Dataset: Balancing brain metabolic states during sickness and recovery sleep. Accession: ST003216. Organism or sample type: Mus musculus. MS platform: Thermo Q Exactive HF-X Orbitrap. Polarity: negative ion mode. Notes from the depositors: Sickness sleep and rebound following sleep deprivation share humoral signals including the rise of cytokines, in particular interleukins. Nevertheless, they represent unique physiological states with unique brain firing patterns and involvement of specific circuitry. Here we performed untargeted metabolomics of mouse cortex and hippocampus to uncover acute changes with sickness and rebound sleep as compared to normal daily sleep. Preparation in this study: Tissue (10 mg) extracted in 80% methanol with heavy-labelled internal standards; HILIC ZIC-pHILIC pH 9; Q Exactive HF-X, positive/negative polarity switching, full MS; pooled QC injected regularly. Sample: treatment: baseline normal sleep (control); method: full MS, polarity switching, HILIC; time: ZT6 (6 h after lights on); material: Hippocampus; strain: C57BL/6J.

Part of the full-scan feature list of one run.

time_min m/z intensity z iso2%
20.72 116.9282 2.8e6 - -
20.74 165.0404 6.7e5 - -
20.76 107.0360 3.5e5 - -
20.78 166.9932 1.1e6 - -
20.82 126.0305 7.7e5 - -
20.84 135.9447 1.1e6 - -
20.86 93.0011 6.4e5 - -
20.88 174.0403 3.3e6 - -
20.93 93.0011 6.9e5 - -
20.99 143.1073 3.4e6 - -
20.99 194.9053 7.3e5 - -
20.99 165.0404 7.0e5 - -
21.01 91.0299 4.8e5 - -
21.03 109.0404 9.8e5 - -
21.03 107.0360 6.0e5 - -
21.03 132.0564 4.8e5 - -
21.03 163.0621 3.5e5 - -
21.03 136.0512 3.3e5 - -
21.05 166.9933 1.2e6 - -
21.07 93.0344 4.0e6 - -
21.09 165.0404 6.6e5 - -
21.11 93.0343 4.1e6 - -
21.11 283.2636 2.3e6 - -
21.11 279.2323 3.7e5 - -
21.13 138.0193 3.6e6 - -
21.13 73.0293 2.6e6 - -
21.14 91.0219 4.4e6 - -
21.14 101.0605 3.9e6 - -
21.18 101.0605 4.5e6 - -
21.18 73.0293 2.6e6 - -
21.18 93.0011 6.3e5 - -
21.20 174.0403 3.0e6 - -
21.20 112.0513 2.3e6 - -
21.26 106.0407 4.1e6 1 -
21.26 163.0620 3.1e5 - -
21.28 91.0299 5.0e5 - -
21.32 93.0343 4.3e6 - -
21.34 126.0305 7.8e5 - -
21.35 255.2324 3.2e6 - -
21.35 174.0403 3.1e6 - -
21.35 93.0011 7.3e5 - -
21.35 165.0404 6.7e5 - -
21.41 73.0293 2.7e6 - -
21.47 101.0605 4.5e6 - -
21.47 87.0449 3.6e6 - -
21.47 166.9932 1.1e6 - -
21.47 136.0512 3.9e5 - -
21.49 143.1073 3.5e6 - -
21.49 151.0396 1.3e6 - -
21.49 83.0249 1.1e6 - -
21.51 126.0305 9.0e5 - -
21.51 107.0360 6.1e5 - -
21.51 82.0409 4.0e5 - -
21.53 109.0404 9.8e5 1 -
21.53 132.0563 4.0e5 - -
21.55 87.0449 3.7e6 - -
21.55 135.9447 1.1e6 - -
21.56 116.9282 1.7e6 - -
21.58 143.1073 3.6e6 - -
21.58 174.0403 2.8e6 - -
21.58 73.0293 2.7e6 - -
21.58 151.0396 1.5e6 - -
21.58 126.0305 9.3e5 - -
21.58 93.0011 7.3e5 - -
21.58 152.0349 4.8e5 - -
21.58 279.2323 3.6e5 - -
21.60 165.0404 7.3e5 - -
21.64 166.9932 1.1e6 - -
21.66 255.2324 3.2e6 - -
21.66 116.9282 1.6e6 - -
21.68 87.0449 3.8e6 - -
21.70 174.0403 3.0e6 - -
21.72 112.0513 2.1e6 - -
21.76 91.0219 4.9e6 - -
21.77 87.0449 3.7e6 - -
21.77 73.0293 2.9e6 - -
21.77 154.0869 6.0e5 - -
21.79 85.0293 1.1e6 - -
21.79 115.0397 9.4e5 - -
21.79 93.0011 7.3e5 - -
21.79 165.0404 7.0e5 1 -
21.81 121.0291 4.4e6 - -
21.81 116.9282 1.5e6 - -
21.81 101.0241 5.8e5 - -
21.83 87.0449 3.7e6 - -
21.83 106.0407 3.2e6 1 -
21.87 93.0343 4.1e6 - -
21.89 165.0404 7.3e5 - -
21.91 107.0360 4.7e5 - -
21.91 132.0563 3.5e5 - -
21.95 87.0449 3.8e6 - -
21.95 138.0193 3.5e6 - -
21.97 121.0291 4.4e6 - -
21.97 93.0011 7.7e5 - -
22.10 112.0513 2.0e6 - -
22.10 89.0242 1.6e6 - -
22.14 143.1074 3.5e6 - -
22.14 166.9932 9.8e5 - -
22.14 126.0305 8.4e5 - -
22.16 116.9282 1.5e6 - -
22.16 93.0011 7.6e5 - -
22.19 106.0408 3.0e6 - -
22.21 165.0404 6.5e5 - -
22.21 75.0085 5.2e5 - -
22.29 151.0396 2.6e6 - -
22.29 107.0360 1.4e6 - -
22.29 132.0563 7.5e5 - -
22.29 121.0516 6.5e5 - -
22.29 145.0516 5.4e5 - -
22.29 136.0512 4.6e5 - -
22.29 148.0512 4.4e5 - -
22.29 82.0409 3.7e5 - -
22.29 134.0356 3.6e5 - -
22.29 131.0359 3.4e5 - -
22.29 122.0356 3.3e5 - -
22.37 73.0293 3.0e6 - -
22.38 87.0449 3.9e6 - -
22.40 93.0343 4.6e6 - -
22.42 121.0291 4.4e6 - -
22.42 126.0305 8.1e5 - -
22.44 129.0917 2.8e6 - -
22.44 151.0396 2.6e6 - -
22.44 96.9693 2.1e6 - -
22.46 157.1230 4.9e6 - -
22.46 219.1749 3.8e6 - -
22.46 138.0193 3.7e6 - -
22.46 132.0563 3.9e5 - -
22.48 182.9637 5.4e5 - -
22.50 101.0604 4.7e6 - -
22.50 87.0449 4.2e6 - -
22.50 143.1073 4.1e6 - -
22.50 93.0011 8.6e5 - -
22.50 165.0404 7.4e5 - -
22.54 96.9693 2.1e6 - -
22.58 73.0293 2.9e6 - -
22.59 126.0305 8.6e5 - -
22.61 169.0978 7.3e5 - -
22.63 121.0291 4.6e6 - -
22.63 171.1386 1.8e6 - -
22.63 93.0011 8.9e5 - -
22.63 107.0360 7.8e5 - -
22.63 132.0563 5.6e5 - -
22.63 91.0299 5.4e5 - -
22.63 120.0563 3.5e5 - -
22.63 136.0512 3.4e5 - -
22.63 163.0617 3.4e5 - -
22.63 145.0515 3.4e5 - -
22.63 148.0513 3.0e5 - -
22.65 101.0605 4.8e6 - -
22.65 93.0343 4.7e6 - -
22.65 283.2636 2.1e6 - -
22.65 166.9932 1.2e6 - -
22.67 174.0403 3.0e6 - -
22.67 165.0404 7.0e5 - -
22.75 121.0292 4.0e6 - -
22.77 73.0293 3.0e6 - -
22.77 255.2324 2.9e6 - -
22.77 174.0403 2.9e6 - -
22.78 89.0242 1.6e6 - -
22.80 93.0343 4.5e6 - -
22.90 166.9932 1.1e6 1 -
22.92 138.0193 3.6e6 - -
22.92 96.9693 2.1e6 - -
22.92 89.0242 1.5e6 - -
22.92 82.0408 3.0e5 - -
22.94 126.0305 8.9e5 - -
22.94 165.0404 7.4e5 1 -
22.96 101.0241 6.1e5 - -
22.98 151.0396 3.3e6 - -
23.05 93.0344 4.3e6 - -
23.05 121.0293 4.2e6 - -
23.07 138.0193 3.6e6 - -
23.07 151.0396 3.5e6 - -
23.11 126.0305 8.5e5 - -
23.15 101.0605 4.6e6 - -
23.15 143.1073 3.9e6 - -
23.24 87.0449 4.0e6 - -
23.24 166.9933 1.1e6 - -
23.26 93.0343 4.7e6 - -
23.26 93.0011 9.0e5 - -
23.30 165.0404 7.1e5 - -
23.30 101.0241 5.6e5 - -
23.32 89.0242 1.6e6 - -
23.36 126.0305 8.5e5 1 -
23.39 143.1073 3.9e6 - -
23.39 73.0293 3.0e6 - -
23.39 101.0241 6.2e5 - -
23.43 121.0291 4.3e6 - -
23.43 112.0513 2.0e6 - -
23.43 107.0360 1.7e6 - -
23.43 132.0563 8.0e5 - -
23.43 121.0516 6.3e5 - -
23.43 148.0512 4.8e5 - -
23.43 145.0516 4.5e5 - -
23.43 134.0356 3.5e5 - -
23.43 133.0516 3.1e5 - -
23.45 174.0403 2.9e6 - -
23.45 96.9693 2.2e6 - -
23.47 73.0293 3.1e6 - -
23.47 283.2636 2.1e6 - -
23.53 101.0605 4.7e6 - -
23.53 129.0918 2.9e6 - -
23.53 126.0305 8.2e5 - -
23.53 75.0085 5.1e5 - -
23.55 83.0249 1.5e6 - -
23.55 109.0404 1.3e6 - -
23.55 107.0360 6.9e5 - -
23.55 123.0560 6.3e5 - -
23.55 132.0563 5.3e5 - -
23.55 163.0620 4.4e5 - -
23.55 82.0408 4.3e5 - -
23.55 145.0516 3.9e5 - -
23.55 111.0561 3.7e5 - -
23.55 148.0512 3.6e5 - -
23.55 121.0516 3.5e5 - -
23.58 165.0404 7.3e5 - -
23.60 152.0349 5.1e5 1 -
23.62 138.0193 3.6e6 - -
23.62 85.0293 1.1e6 - -
23.68 126.0305 8.1e5 - -
23.70 165.0404 7.2e5 - -
23.76 121.0292 4.1e6 - -
23.76 166.9932 1.2e6 - -
23.77 126.0305 8.5e5 - -
23.79 106.0407 4.3e6 1 -
23.79 107.0360 6.3e5 - -
23.79 91.0299 5.0e5 - -
23.79 132.0563 4.3e5 - -
23.79 120.0563 3.7e5 - -
23.79 136.0512 3.1e5 - -
23.81 93.0343 4.7e6 - -
23.81 121.0291 4.7e6 - -
23.81 87.0449 3.9e6 - -
23.81 255.2324 3.2e6 - -
23.85 128.0350 4.7e6 - -
23.85 87.0449 3.7e6 - -
23.85 126.0305 8.0e5 - -
23.87 165.0404 6.9e5 - -
23.91 123.0213 3.4e5 - -
23.93 121.0291 4.6e6 - -
23.95 93.0343 4.6e6 - -
23.95 112.0513 1.7e6 - -
23.95 89.0242 1.6e6 - -
23.95 165.0404 7.1e5 - -
23.96 73.0293 2.9e6 - -
23.96 116.9282 1.0e6 - -
23.96 78.9588 4.9e5 - -
24.00 128.0349 4.3e6 - -
24.02 165.0404 6.9e5 - -
24.04 91.0299 3.7e5 - -
24.10 101.0605 4.7e6 - -
24.10 138.0193 3.8e6 - -
24.12 279.2324 3.3e5 - -
24.14 93.0344 4.5e6 - -
24.16 106.0408 3.7e6 - -
24.19 87.0449 3.9e6 - -
24.19 123.0213 3.7e5 - -
24.21 96.9694 2.1e6 - -
24.21 126.0306 8.0e5 - -
24.23 93.0343 4.7e6 - -
24.23 121.0292 4.6e6 - -
24.23 143.1074 3.8e6 - -
24.25 89.0242 1.5e6 - -
24.25 102.0557 4.4e5 - -
24.25 76.9698 3.5e5 - -
24.27 121.0292 4.4e6 - -
24.27 128.0350 4.3e6 - -
24.29 143.1074 3.9e6 - -
24.29 138.0193 3.6e6 - -
24.29 93.0011 9.8e5 - -
24.31 120.0564 3.8e5 - -
24.33 129.0918 2.8e6 - -
24.36 96.9694 2.1e6 - -
24.38 121.0292 4.4e6 - -
24.38 107.0360 1.0e6 - -
24.38 165.0405 7.4e5 - -
24.38 132.0563 5.8e5 - -
24.38 163.0620 3.7e5 - -
24.38 145.0516 3.5e5 - -
24.38 133.0516 3.5e5 - -
24.38 148.0513 3.1e5 - -
24.40 128.0350 4.7e6 - -
24.40 85.0293 1.1e6 - -
24.40 83.0249 1.1e6 - -
24.40 126.0305 8.0e5 - -
24.40 136.0513 3.3e5 - -
24.40 82.0409 3.1e5 - -
24.44 93.0343 4.3e6 - -
24.46 165.0404 6.8e5 - -
24.48 93.0343 4.8e6 - -
24.48 101.0605 4.7e6 - -
24.48 143.1073 3.9e6 - -
24.48 73.0293 3.0e6 - -
24.52 87.0449 3.8e6 - -
24.52 112.0514 1.6e6 - -
24.55 171.1386 1.9e6 - -
24.55 84.0089 1.4e6 - -
24.55 166.9933 1.2e6 - -
24.55 107.0360 7.2e5 - -
24.55 132.0563 4.6e5 - -
24.55 121.0516 3.1e5 - -
24.59 87.0449 3.9e6 - -
24.59 138.0193 3.6e6 - -
24.59 123.0213 4.3e5 - -
24.63 96.9694 2.1e6 - -
24.65 112.0513 1.5e6 - -
24.74 128.0350 4.8e6 - -
24.74 121.0292 4.6e6 - -
24.74 85.0293 1.1e6 - -
24.74 93.0011 9.6e5 - -
24.74 154.0869 5.3e5 - -
24.74 75.0085 5.1e5 - -
24.76 182.9637 5.8e5 - -
24.78 107.0360 9.3e5 - -
24.78 132.0563 5.5e5 - -
24.78 163.0622 3.3e5 - -
24.78 120.0564 3.1e5 - -
24.78 148.0513 3.1e5 - -
24.80 112.0513 1.7e6 - -
24.82 174.0403 2.9e6 - -
24.90 93.0343 4.8e6 - -
24.90 129.0918 2.8e6 - -
24.92 121.0292 4.6e6 - -
24.92 151.0397 4.3e6 - -
24.92 126.0305 8.4e5 - -
24.93 101.0605 4.6e6 - -
24.95 123.0213 4.3e5 - -
24.99 101.0605 4.5e6 - -
25.01 121.0292 4.5e6 - -
25.01 255.2324 3.2e6 - -
25.01 89.0242 1.6e6 - -
25.01 106.0407 1.6e6 - -
25.03 87.0449 3.9e6 - -
25.03 143.1073 3.9e6 - -
25.03 138.0193 3.8e6 - -
25.03 73.0293 3.1e6 - -
25.03 96.9694 2.2e6 - -
25.03 171.1386 1.9e6 - -
25.03 93.0011 9.7e5 - -
25.03 101.0241 6.8e5 - -
25.05 93.0343 4.8e6 - -
25.05 101.0605 4.7e6 - -
25.05 166.9932 1.2e6 - -
25.05 130.0406 3.0e5 - -
25.07 107.0360 2.1e6 - -
25.07 109.0404 1.4e6 - -
25.07 132.0563 1.0e6 - -
25.07 121.0516 8.9e5 - -
25.07 163.0620 7.8e5 - -
25.07 148.0512 7.7e5 - -
25.07 145.0516 7.1e5 - -
25.07 136.0511 6.6e5 - -
25.07 82.0408 5.7e5 - -
25.07 122.0356 5.2e5 - -
25.07 131.0359 4.8e5 - -
25.07 134.0356 4.8e5 - -
25.07 133.0516 4.0e5 - -
25.07 120.0563 3.9e5 - -
25.07 150.0668 3.9e5 - -
25.07 108.0200 3.7e5 - -
25.07 159.0673 3.5e5 - -
25.07 147.0672 3.5e5 - -
25.07 175.0620 3.2e5 - -
25.07 177.0777 3.1e5 - -
25.09 279.2323 3.2e5 - -
25.11 121.0292 4.5e6 - -
25.16 73.0293 3.1e6 - -
25.18 93.0343 4.7e6 - -
25.20 128.0350 4.5e6 - -
25.20 91.0299 6.8e5 - -
25.20 163.0620 4.6e5 - -
25.20 136.0512 4.5e5 - -
25.20 145.0516 4.3e5 - -
25.20 130.0405 3.6e5 - -
25.20 107.0441 3.6e5 - -
25.20 105.0455 3.5e5 - -
25.26 93.0344 4.7e6 - -
25.26 121.0292 4.6e6 - -
25.26 151.0397 4.5e6 - -
25.30 121.0291 4.7e6 - -
25.30 143.1073 3.8e6 - -
25.30 165.0404 7.2e5 - -
25.30 123.0213 4.2e5 - -
25.31 101.0605 4.8e6 - -
25.35 107.0360 1.4e6 - -
25.35 132.0563 9.3e5 - -
25.35 120.0564 5.0e5 - -
25.35 145.0516 4.8e5 - -
25.35 121.0516 4.7e5 - -
25.35 163.0621 4.7e5 - -
25.35 148.0512 4.3e5 - -
25.35 133.0516 3.9e5 - -
25.35 130.0405 3.6e5 - -
25.35 150.0668 3.3e5 - -
25.37 96.9693 2.1e6 - -
25.37 84.0089 1.3e6 - -
25.41 73.0293 3.0e6 - -
25.47 121.0292 4.5e6 - -
25.49 112.0513 1.4e6 - -
25.52 101.0605 4.6e6 - -
